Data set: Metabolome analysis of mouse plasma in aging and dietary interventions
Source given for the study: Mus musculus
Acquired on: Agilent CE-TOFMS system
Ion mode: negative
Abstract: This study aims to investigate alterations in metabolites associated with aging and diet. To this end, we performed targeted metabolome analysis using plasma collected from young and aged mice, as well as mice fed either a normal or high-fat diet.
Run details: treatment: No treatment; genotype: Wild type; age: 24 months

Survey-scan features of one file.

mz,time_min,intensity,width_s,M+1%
92.162,7.95,5.6e3,6,-
61.127,7.95,2.5e3,5,-
194.989,7.95,1.5e3,7,-
58.803,7.96,4.2e3,7,-
60.800,7.96,2.9e3,6,-
61.454,7.96,1.8e3,5,-
121.766,7.96,1.6e3,7,-
134.047,7.97,1.9e3,7,-
128.999,7.97,1.8e3,11,-
60.709,7.98,3.2e3,8,-
62.023,7.98,2.1e3,3,-
60.890,7.99,2.7e3,4,-
61.218,7.99,2.3e3,5,-
655.988,7.99,1.6e3,35,-
96.984,8.01,9.7e3,13,-
120.651,8.01,3.1e3,10,-
60.184,8.02,6.6e3,17,-
61.541,8.02,1.7e3,5,-
77.023,8.02,1.6e3,6,-
121.721,8.02,1.5e3,5,-
96.979,8.03,1.0e4,4,-
58.874,8.04,4.4e3,7,-
61.244,8.07,2.3e3,7,-
118.928,8.07,1.7e3,7,-
61.610,8.07,1.7e3,9,-
77.993,8.08,4.3e3,7,-
92.364,8.08,2.9e3,8,-
120.479,8.11,3.8e3,6,-
61.829,8.11,1.5e3,8,-
60.991,8.12,6.0e3,18,-
61.637,8.12,1.7e3,6,-
60.360,8.13,4.9e3,6,-
120.441,8.13,3.9e3,6,-
118.205,8.13,1.9e3,4,-
58.700,8.14,4.2e3,6,-
60.203,8.16,6.5e3,4,-
61.090,8.16,2.9e3,16,-
118.148,8.16,1.8e3,3,-
118.730,8.16,1.8e3,5,-
137.048,8.16,1.5e3,7,-
